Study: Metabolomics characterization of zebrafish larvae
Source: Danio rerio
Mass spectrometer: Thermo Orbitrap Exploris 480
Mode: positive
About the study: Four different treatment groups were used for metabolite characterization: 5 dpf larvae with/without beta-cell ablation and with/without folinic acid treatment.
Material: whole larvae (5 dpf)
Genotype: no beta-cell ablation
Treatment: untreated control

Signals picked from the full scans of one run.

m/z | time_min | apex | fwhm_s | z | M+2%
178.109 | 9.27 | 6.7e4 | 7 | - | -
133.905 | 9.27 | 6.6e4 | 8 | - | -
197.103 | 9.29 | 4.0e5 | 5 | - | -
179.093 | 9.29 | 4.0e5 | 6 | - | -
196.119 | 9.29 | 2.5e5 | 5 | - | -
167.093 | 9.29 | 8.4e4 | 5 | - | -
86.060 | 9.32 | 6.8e4 | 159 | - | -
81.045 | 9.33 | 4.8e5 | 5 | - | -
294.929 | 9.33 | 1.2e5 | 10 | - | -
278.952 | 9.33 | 9.5e4 | 13 | - | -
348.785 | 9.33 | 6.5e4 | 8 | - | -
174.896 | 9.34 | 6.7e5 | 10 | - | -
96.928 | 9.34 | 4.6e5 | 10 | - | -
250.153 | 9.34 | 4.0e5 | 7 | - | -
330.819 | 9.34 | 1.2e5 | 11 | - | -
194.033 | 9.34 | 1.2e5 | 8 | - | -
274.852 | 9.34 | 9.6e4 | 10 | - | -
250.808 | 9.34 | 9.3e4 | 11 | - | -
309.974 | 9.34 | 9.2e4 | 7 | - | -
249.150 | 9.34 | 8.6e4 | 6 | - | -
211.194 | 9.34 | 8.1e4 | 15 | - | -
212.197 | 9.37 | 4.7e5 | 13 | - | -
356.855 | 9.37 | 2.4e5 | 5 | - | -
104.992 | 9.37 | 1.9e5 | 3 | - | -
288.889 | 9.37 | 1.2e5 | 5 | - | -
454.833 | 9.37 | 1.1e5 | 4 | - | -
276.908 | 9.37 | 1.0e5 | 4 | - | -
314.845 | 9.37 | 7.5e4 | 4 | - | -
156.042 | 9.38 | 5.0e5 | 8 | 1 | -
274.910 | 9.38 | 4.8e5 | 5 | - | -
496.901 | 9.38 | 2.6e5 | 4 | 1 | 35
104.107 | 9.38 | 1.7e5 | 8 | - | -
482.885 | 9.38 | 1.4e5 | 3 | - | -
262.970 | 9.38 | 1.3e5 | 3 | - | -
260.894 | 9.38 | 1.2e5 | 5 | - | -
594.878 | 9.38 | 1.1e5 | 3 | - | -
580.861 | 9.38 | 7.4e4 | 3 | - | -
358.854 | 9.38 | 7.2e4 | 4 | - | -
342.840 | 9.38 | 6.5e4 | 4 | - | -
78.956 | 9.39 | 4.4e5 | 3 | - | -
384.908 | 9.39 | 2.9e5 | 4 | - | -
340.882 | 9.39 | 2.7e5 | 4 | - | -
196.878 | 9.39 | 2.3e5 | 6 | - | -
158.922 | 9.39 | 1.4e5 | 7 | - | -
206.926 | 9.39 | 1.1e5 | 6 | - | -
438.859 | 9.39 | 9.9e4 | 3 | - | -
326.866 | 9.39 | 7.6e4 | 3 | - | -
342.880 | 9.39 | 7.2e4 | 3 | - | -
564.887 | 9.39 | 7.0e4 | 3 | - | -
258.936 | 9.40 | 5.0e5 | 5 | - | -
480.927 | 9.40 | 4.5e5 | 4 | 1 | 24
164.992 | 9.40 | 2.2e5 | 8 | - | -
466.911 | 9.40 | 2.1e5 | 4 | - | -
578.904 | 9.40 | 1.5e5 | 5 | - | -
272.915 | 9.40 | 1.4e5 | 5 | - | -
422.885 | 9.40 | 1.4e5 | 4 | - | -
282.897 | 9.40 | 1.2e5 | 5 | - | -
244.920 | 9.40 | 1.1e5 | 4 | - | -
310.892 | 9.40 | 1.1e5 | 5 | - | -
278.881 | 9.40 | 7.5e4 | 3 | - | -
344.972 | 9.40 | 6.6e4 | 5 | - | -
260.934 | 9.40 | 6.6e4 | 4 | - | -
324.908 | 9.41 | 4.5e5 | 5 | - | -
548.913 | 9.41 | 1.2e5 | 5 | - | -
111.079 | 9.41 | 8.4e4 | 20 | - | -
504.888 | 9.41 | 8.2e4 | 3 | - | -
586.891 | 9.41 | 8.1e4 | 4 | - | -
326.905 | 9.41 | 6.8e4 | 3 | - | -
234.179 | 9.41 | 6.5e4 | 14 | - | -
368.934 | 9.42 | 5.5e5 | 5 | 1 | 13
450.937 | 9.42 | 3.9e5 | 5 | 1 | 15
78.956 | 9.42 | 3.7e5 | 10 | - | -
180.904 | 9.42 | 3.1e5 | 17 | - | -
532.940 | 9.42 | 2.8e5 | 5 | 1 | 17
562.930 | 9.42 | 2.7e5 | 5 | 1 | 17
406.911 | 9.42 | 2.5e5 | 5 | - | -
246.996 | 9.42 | 1.7e5 | 5 | - | -
488.914 | 9.42 | 1.7e5 | 5 | - | -
644.933 | 9.42 | 1.5e5 | 5 | - | -
146.926 | 9.42 | 1.1e5 | 17 | - | -
652.919 | 9.42 | 9.7e4 | 5 | - | -
436.921 | 9.42 | 8.9e4 | 4 | - | -
630.918 | 9.42 | 8.0e4 | 8 | - | -
104.986 | 9.42 | 7.6e4 | 5 | - | -
293.054 | 9.42 | 7.3e4 | 10 | - | -
216.015 | 9.42 | 7.2e4 | 7 | - | -
411.001 | 9.42 | 7.1e4 | 3 | - | -
546.956 | 9.43 | 6.2e5 | 5 | 1 | 14
390.937 | 9.43 | 4.8e5 | 12 | 1 | -
628.959 | 9.43 | 2.6e5 | 5 | - | -
368.973 | 9.43 | 2.6e5 | 10 | - | -
294.918 | 9.43 | 2.0e5 | 12 | - | -
228.946 | 9.43 | 1.6e5 | 14 | - | -
106.951 | 9.43 | 1.6e5 | 13 | - | -
614.943 | 9.43 | 1.5e5 | 5 | - | -
570.917 | 9.43 | 1.4e5 | 5 | - | -
710.962 | 9.43 | 1.4e5 | 6 | - | -
328.998 | 9.43 | 1.3e5 | 13 | - | -
262.907 | 9.43 | 1.3e5 | 11 | - | -
376.921 | 9.43 | 1.2e5 | 12 | - | -
338.944 | 9.43 | 1.1e5 | 12 | - | -
103.951 | 9.43 | 1.0e5 | 13 | - | -
696.947 | 9.43 | 9.6e4 | 5 | - | -
348.926 | 9.43 | 8.1e4 | 5 | - | -
74.060 | 9.45 | 2.6e5 | 14 | - | -
87.092 | 9.45 | 2.5e5 | 5 | - | -
101.071 | 9.45 | 1.8e5 | 9 | - | -
128.118 | 9.45 | 8.4e4 | 7 | - | -
344.910 | 9.45 | 7.8e4 | 10 | - | -
516.966 | 9.46 | 5.7e5 | 9 | 1 | 15
554.943 | 9.46 | 3.1e5 | 9 | 1 | -
256.941 | 9.46 | 3.0e5 | 12 | - | -
472.940 | 9.46 | 2.8e5 | 10 | - | -
200.041 | 9.46 | 1.4e5 | 13 | - | -
718.949 | 9.46 | 1.2e5 | 8 | - | -
622.928 | 9.46 | 9.9e4 | 4 | - | -
778.950 | 9.46 | 6.6e4 | 8 | - | -
598.969 | 9.47 | 3.6e5 | 9 | 1 | -
694.988 | 9.47 | 3.2e5 | 8 | 1 | 18
776.990 | 9.47 | 2.8e5 | 3 | - | -
486.977 | 9.47 | 2.7e5 | 7 | 1 | -
747.001 | 9.47 | 2.4e5 | 7 | - | -
702.975 | 9.47 | 2.0e5 | 7 | - | -
680.972 | 9.47 | 1.9e5 | 9 | 1 | -
636.946 | 9.47 | 1.8e5 | 9 | 1 | -
187.006 | 9.47 | 1.8e5 | 8 | - | -
568.978 | 9.47 | 1.7e5 | 9 | - | -
420.947 | 9.47 | 1.6e5 | 9 | - | -
262.982 | 9.47 | 1.4e5 | 14 | - | -
762.976 | 9.47 | 1.3e5 | 7 | - | -
540.927 | 9.47 | 1.3e5 | 12 | - | -
502.951 | 9.47 | 1.3e5 | 10 | - | -
173.983 | 9.47 | 1.2e5 | 8 | - | -
844.980 | 9.47 | 1.2e5 | 3 | - | -
458.924 | 9.47 | 1.2e5 | 12 | - | -
704.933 | 9.47 | 1.0e5 | 5 | - | -
567.990 | 9.47 | 1.0e5 | 5 | - | -
666.002 | 9.47 | 9.9e4 | 7 | - | -
472.997 | 9.47 | 9.8e4 | 7 | - | -
284.993 | 9.47 | 9.8e4 | 10 | - | -
792.965 | 9.47 | 8.3e4 | 8 | - | -
866.982 | 9.47 | 8.1e4 | 6 | - | -
599.016 | 9.47 | 8.0e4 | 7 | - | -
786.938 | 9.47 | 7.9e4 | 8 | - | -
882.957 | 9.47 | 7.6e4 | 5 | - | -
726.937 | 9.47 | 7.5e4 | 10 | - | -
244.959 | 9.47 | 7.2e4 | 14 | - | -
576.955 | 9.47 | 7.1e4 | 5 | - | -
85.040 | 9.47 | 6.8e4 | 10 | - | -
532.961 | 9.47 | 6.7e4 | 8 | - | -
251.032 | 9.47 | 6.6e4 | 10 | - | -
420.994 | 9.47 | 6.6e4 | 8 | - | -
761.017 | 9.48 | 3.5e5 | 7 | - | -
843.020 | 9.48 | 1.9e5 | 6 | 1 | -
829.004 | 9.48 | 1.3e5 | 7 | - | -
575.977 | 9.48 | 8.7e4 | 7 | - | -
584.952 | 9.48 | 6.7e4 | 9 | - | -
322.970 | 9.49 | 2.6e5 | 9 | - | -
146.019 | 9.49 | 1.3e5 | 9 | - | -
770.963 | 9.49 | 1.1e5 | 7 | - | -
228.022 | 9.49 | 7.4e4 | 5 | - | -
814.989 | 9.49 | 7.3e4 | 5 | - | -
852.967 | 9.49 | 6.7e4 | 7 | - | -
268.979 | 9.50 | 1.8e5 | 5 | - | -
526.988 | 9.50 | 1.4e5 | 6 | - | -
91.972 | 9.50 | 1.3e5 | 10 | - | -
519.981 | 9.50 | 1.1e5 | 5 | - | -
270.977 | 9.50 | 1.0e5 | 10 | - | -
299.009 | 9.50 | 6.9e4 | 10 | - | -
616.979 | 9.50 | 6.5e4 | 5 | - | -
587.959 | 9.50 | 6.4e4 | 5 | - | -
240.967 | 9.51 | 6.6e5 | 10 | - | -
538.969 | 9.51 | 6.6e5 | 8 | 1 | -
164.930 | 9.51 | 6.0e5 | 12 | - | -
664.999 | 9.51 | 4.2e5 | 7 | - | -
255.986 | 9.51 | 3.6e5 | 9 | 1 | -
212.972 | 9.51 | 3.6e5 | 10 | - | -
271.003 | 9.51 | 3.5e5 | 9 | - | -
250.949 | 9.51 | 3.4e5 | 12 | - | -
231.022 | 9.51 | 2.9e5 | 12 | - | -
404.973 | 9.51 | 2.6e5 | 8 | - | -
598.014 | 9.51 | 2.3e5 | 7 | - | -
87.977 | 9.51 | 2.3e5 | 9 | - | -
606.957 | 9.51 | 2.0e5 | 8 | - | -
688.959 | 9.51 | 1.6e5 | 7 | - | -
784.978 | 9.51 | 1.5e5 | 7 | - | -
328.936 | 9.51 | 1.4e5 | 7 | - | -
516.987 | 9.51 | 1.2e5 | 8 | - | -
560.982 | 9.51 | 1.2e5 | 3 | - | -
414.955 | 9.51 | 1.1e5 | 6 | - | -
858.994 | 9.51 | 1.0e5 | 7 | - | -
762.020 | 9.51 | 9.7e4 | 8 | - | -
517.013 | 9.51 | 9.5e4 | 7 | - | -
477.031 | 9.51 | 9.3e4 | 10 | - | -
800.953 | 9.51 | 8.5e4 | 8 | - | -
251.983 | 9.51 | 8.4e4 | 7 | - | -
534.976 | 9.51 | 7.8e4 | 7 | - | -
149.018 | 9.53 | 5.4e5 | 14 | - | -
620.972 | 9.53 | 3.9e5 | 7 | 1 | -
278.944 | 9.53 | 3.7e5 | 10 | - | -
360.947 | 9.53 | 2.9e5 | 9 | - | -
524.953 | 9.53 | 2.6e5 | 8 | 1 | -
246.933 | 9.53 | 2.5e5 | 8 | - | -
332.952 | 9.53 | 1.8e5 | 10 | - | -
419.993 | 9.53 | 1.8e5 | 7 | - | -
650.982 | 9.53 | 1.2e5 | 8 | - | -
435.009 | 9.53 | 1.1e5 | 9 | - | -
583.999 | 9.53 | 9.8e4 | 7 | - | -
527.967 | 9.53 | 8.8e4 | 6 | - | -
247.004 | 9.53 | 8.5e4 | 14 | - | -
732.985 | 9.53 | 8.4e4 | 7 | - | -
158.964 | 9.53 | 8.1e4 | 8 | - | -
390.994 | 9.53 | 7.3e4 | 9 | - | -
559.034 | 9.53 | 6.6e4 | 8 | - | -
313.025 | 9.54 | 2.8e5 | 11 | - | -
142.948 | 9.54 | 2.6e5 | 14 | - | -
442.950 | 9.54 | 2.3e5 | 7 | - | -
178.059 | 9.54 | 1.8e5 | 17 | - | -
77.969 | 9.54 | 1.4e5 | 3 | - | -
395.028 | 9.54 | 1.1e5 | 10 | - | -
344.984 | 9.54 | 1.1e5 | 8 | - | -
350.918 | 9.54 | 9.8e4 | 10 | - | -
496.959 | 9.54 | 7.6e4 | 10 | - | -
93.943 | 9.54 | 6.8e4 | 12 | - | -
180.978 | 9.55 | 8.1e4 | 19 | - | -
81.045 | 9.57 | 4.5e5 | 13 | - | -
104.996 | 9.57 | 1.9e5 | 11 | - | -
104.998 | 9.57 | 9.7e4 | 7 | - | -
140.068 | 9.57 | 8.8e4 | 6 | - | -
173.091 | 9.57 | 6.6e4 | 7 | - | -
215.079 | 9.58 | 2.6e5 | 8 | 1 | -
199.105 | 9.58 | 1.5e5 | 6 | - | -
294.000 | 9.58 | 9.9e4 | 18 | - | -
266.054 | 9.58 | 8.1e4 | 6 | - | -
255.098 | 9.59 | 3.0e5 | 8 | 1 | -
266.923 | 9.59 | 1.2e5 | 17 | - | -
78.956 | 9.61 | 2.7e5 | 11 | - | -
94.930 | 9.69 | 1.4e5 | 17 | - | -
151.109 | 9.70 | 2.9e5 | 20 | - | -
176.875 | 9.74 | 9.1e4 | 17 | - | -
196.878 | 9.74 | 7.5e4 | 21 | - | -
150.112 | 9.74 | 6.9e4 | 25 | - | -
266.160 | 9.84 | 1.0e5 | 17 | 1 | -
114.066 | 9.93 | 5.3e5 | 7 | - | -
265.112 | 9.94 | 2.9e5 | 18 | - | -
114.066 | 9.99 | 5.7e5 | 5 | - | -
108.056 | 10.06 | 6.9e4 | 82 | - | -
114.066 | 10.07 | 5.0e5 | 5 | - | -
288.194 | 10.12 | 6.7e4 | 11 | - | -
114.066 | 10.15 | 5.1e5 | 5 | - | -
81.045 | 10.19 | 3.6e5 | 17 | - | -
114.066 | 10.25 | 5.9e5 | 13 | - | -
103.087 | 10.26 | 3.0e5 | 57 | - | -
170.146 | 10.26 | 2.7e5 | 10 | - | -
101.071 | 10.26 | 2.7e5 | 58 | - | -
128.118 | 10.26 | 1.1e5 | 23 | - | -
119.082 | 10.26 | 1.1e5 | 57 | - | -
260.197 | 10.26 | 7.5e4 | 10 | - | -
126.103 | 10.26 | 6.8e4 | 59 | - | -
75.055 | 10.30 | 8.0e4 | 61 | - | -
179.128 | 10.35 | 4.3e5 | 12 | 2 | -
220.647 | 10.44 | 1.2e5 | 11 | 2 | -
118.086 | 10.50 | 4.5e5 | 52 | - | -
114.066 | 10.54 | 5.8e5 | 10 | - | -
87.092 | 10.55 | 2.8e5 | 61 | - | -
100.063 | 10.55 | 2.1e5 | 22 | - | -
74.060 | 10.55 | 2.0e5 | 14 | - | -
102.055 | 10.55 | 6.9e4 | 57 | - | -
147.113 | 10.56 | 3.9e5 | 3 | - | -
89.107 | 10.59 | 4.9e5 | 3 | - | -
72.081 | 10.60 | 5.7e5 | 4 | 1 | -
369.250 | 10.60 | 5.7e5 | 5 | 1 | -
508.003 | 10.60 | 2.4e5 | 48 | 1 | -
399.145 | 10.60 | 2.2e5 | 11 | 1 | -
227.655 | 10.60 | 1.6e5 | 5 | 2 | -
190.013 | 10.60 | 1.6e5 | 11 | - | -
186.058 | 10.60 | 1.3e5 | 54 | - | -
266.054 | 10.60 | 7.0e4 | 7 | - | -
428.037 | 10.60 | 6.4e4 | 43 | - | -
161.128 | 10.61 | 3.7e5 | 15 | 1 | -
279.686 | 10.61 | 9.9e4 | 8 | 2 | -
115.087 | 10.61 | 7.8e4 | 13 | - | -
137.103 | 10.62 | 4.5e5 | 11 | - | -
130.086 | 10.62 | 4.4e5 | 14 | 1 | -
154.124 | 10.62 | 4.3e5 | 11 | - | -
116.071 | 10.62 | 2.7e5 | 21 | 1 | -
204.134 | 10.62 | 2.3e5 | 51 | 1 | -
84.081 | 10.62 | 2.1e5 | 15 | - | -
111.055 | 10.62 | 1.1e5 | 107 | - | -
154.130 | 10.62 | 8.3e4 | 10 | - | -
110.071 | 10.62 | 7.8e4 | 73 | - | -
273.254 | 10.62 | 6.5e4 | 15 | - | -
114.066 | 10.63 | 4.7e5 | 4 | - | -
102.091 | 10.63 | 2.1e5 | 17 | - | -
104.107 | 10.63 | 1.8e5 | 104 | - | -
90.095 | 10.63 | 1.7e5 | 14 | - | -
108.105 | 10.63 | 1.5e5 | 11 | - | -
153.120 | 10.63 | 7.3e4 | 11 | - | -
152.082 | 10.65 | 7.1e4 | 227 | - | -
81.045 | 10.68 | 6.9e5 | 12 | - | -
89.107 | 10.69 | 5.5e5 | 6 | - | -
156.042 | 10.69 | 1.2e5 | 147 | - | -
190.144 | 10.69 | 8.5e4 | 48 | - | -
89.107 | 10.73 | 5.5e5 | 13 | - | -
175.144 | 10.73 | 1.6e5 | 24 | 1 | -
199.132 | 10.73 | 6.7e4 | 9 | - | -
325.161 | 10.74 | 8.6e4 | 11 | - | -
144.113 | 10.74 | 7.1e4 | 10 | - | -
175.108 | 10.74 | 6.8e4 | 6 | - | -
144.982 | 10.78 | 2.8e5 | 105 | - | -
74.096 | 10.78 | 2.5e5 | 19 | 1 | -
176.116 | 10.78 | 1.6e5 | 11 | - | -
138.105 | 10.78 | 8.4e4 | 17 | - | -
70.065 | 10.78 | 6.9e4 | 21 | - | -
184.124 | 10.79 | 2.9e5 | 11 | - | -
255.098 | 10.79 | 1.5e5 | 108 | - | -
197.101 | 10.79 | 1.1e5 | 14 | - | -
252.144 | 10.79 | 9.2e4 | 145 | - | -
184.130 | 10.79 | 7.3e4 | 11 | - | -
130.097 | 10.80 | 4.2e5 | 18 | 1 | -
127.098 | 10.80 | 1.3e5 | 13 | - | -
487.214 | 10.80 | 6.5e4 | 11 | - | -
188.176 | 10.81 | 1.3e5 | 38 | 1 | -
80.037 | 10.85 | 1.2e5 | 100 | - | -
147.113 | 10.94 | 6.6e5 | 14 | - | -
90.091 | 10.94 | 1.2e5 | 157 | - | -
89.107 | 10.96 | 5.2e5 | 8 | - | -
82.053 | 10.97 | 1.9e5 | 98 | - | -
114.066 | 11.02 | 4.9e5 | 17 | - | -
97.040 | 11.02 | 9.8e4 | 198 | - | -
83.060 | 11.08 | 6.7e4 | 227 | - | -
298.187 | 11.14 | 8.4e4 | 23 | - | -
74.096 | 11.15 | 2.8e5 | 116 | - | -
136.062 | 11.19 | 3.9e5 | 106 | - | -
169.170 | 11.23 | 1.8e5 | 17 | - | -
146.980 | 11.23 | 1.4e5 | 105 | - | -
172.152 | 11.23 | 8.6e4 | 230 | - | -
252.109 | 11.25 | 2.6e5 | 101 | - | -
268.104 | 11.25 | 2.2e5 | 103 | - | -
81.045 | 11.28 | 6.8e5 | 4 | - | -
132.102 | 11.31 | 1.0e5 | 205 | - | -
194.118 | 11.34 | 2.7e5 | 146 | - | -
279.093 | 11.36 | 1.7e5 | 159 | - | -
114.066 | 11.41 | 4.4e5 | 4 | - | -
81.045 | 11.48 | 6.7e5 | 4 | - | -
114.066 | 11.48 | 4.4e5 | 4 | - | -
100.112 | 11.49 | 2.4e5 | 175 | - | -
114.066 | 11.63 | 4.4e5 | 8 | - | -
81.045 | 11.64 | 6.8e5 | 8 | - | -
152.118 | 11.65 | 1.8e5 | 19 | - | -
114.066 | 11.77 | 4.3e5 | 12 | - | -
81.045 | 11.84 | 6.9e5 | 14 | - | -
174.039 | 11.90 | 1.3e5 | 77 | - | -
114.066 | 11.98 | 4.3e5 | 4 | - | -
81.045 | 12.00 | 6.8e5 | 19 | - | -
114.066 | 12.04 | 4.3e5 | 18 | - | -
246.206 | 12.08 | 5.8e5 | 100 | 1 | -
264.217 | 12.08 | 1.0e5 | 99 | - | -
178.123 | 12.09 | 1.2e5 | 78 | - | -
170.129 | 12.10 | 1.0e5 | 111 | - | -
146.165 | 12.15 | 2.0e5 | 51 | 1 | -
89.107 | 12.18 | 4.5e5 | 101 | - | -
183.061 | 12.18 | 2.5e5 | 120 | - | -
105.102 | 12.18 | 8.1e4 | 145 | - | -
119.090 | 12.18 | 7.8e4 | 145 | - | -
200.197 | 12.19 | 1.6e5 | 39 | - | -
155.154 | 12.19 | 1.2e5 | 146 | - | -
158.165 | 12.19 | 7.3e4 | 121 | - | -
176.139 | 12.24 | 2.3e5 | 123 | 1 | -
90.055 | 12.25 | 6.7e4 | 212 | - | -
167.048 | 12.41 | 1.3e5 | 133 | - | -
142.035 | 12.42 | 1.5e5 | 57 | - | -
140.002 | 12.47 | 5.4e5 | 28 | - | -
124.024 | 12.47 | 7.4e4 | 63 | - | -
104.992 | 12.49 | 2.4e5 | 43 | - | -
199.039 | 12.51 | 1.6e5 | 57 | - | -
140.002 | 12.54 | 5.8e5 | 23 | 1 | -
184.045 | 12.61 | 1.2e5 | 42 | 1 | -
158.012 | 12.67 | 3.8e5 | 54 | - | -
180.978 | 12.67 | 8.7e4 | 55 | - | -
204.089 | 12.70 | 6.4e4 | 151 | - | -
200.023 | 12.72 | 2.4e5 | 43 | - | -
284.972 | 12.72 | 1.8e5 | 52 | 1 | 8
202.969 | 12.72 | 1.2e5 | 52 | - | -
179.035 | 12.72 | 9.7e4 | 59 | - | -
195.977 | 12.72 | 7.8e4 | 43 | - | -
186.995 | 12.74 | 1.8e5 | 124 | - | -
300.946 | 12.75 | 7.7e4 | 48 | - | -
351.002 | 12.75 | 6.7e4 | 49 | - | -
268.999 | 12.76 | 2.4e5 | 52 | - | -
135.102 | 12.76 | 1.4e5 | 50 | - | -
254.983 | 12.76 | 7.6e4 | 66 | - | -
218.943 | 12.76 | 6.8e4 | 55 | - | -
151.096 | 12.83 | 9.9e4 | 141 | - | -
286.151 | 12.83 | 7.7e4 | 77 | - | -
84.044 | 12.85 | 7.8e4 | 37 | - | -
170.081 | 12.88 | 2.9e5 | 38 | - | -
195.123 | 12.90 | 1.3e5 | 145 | - | -
199.001 | 12.90 | 1.0e5 | 57 | - | -
140.002 | 12.93 | 5.1e5 | 7 | - | -
114.066 | 12.93 | 4.0e5 | 7 | - | -
203.086 | 12.93 | 3.2e5 | 149 | - | -
123.055 | 12.93 | 1.6e5 | 124 | - | -
174.039 | 12.93 | 1.6e5 | 14 | - | -
112.051 | 12.93 | 1.5e5 | 145 | - | -
163.133 | 12.93 | 1.5e5 | 66 | - | -
114.091 | 12.93 | 1.3e5 | 43 | - | -
152.057 | 12.95 | 3.7e5 | 25 | 1 | -
252.109 | 12.95 | 2.4e5 | 20 | 1 | -
172.072 | 12.95 | 1.4e5 | 209 | - | -
228.098 | 12.95 | 7.3e4 | 145 | - | -
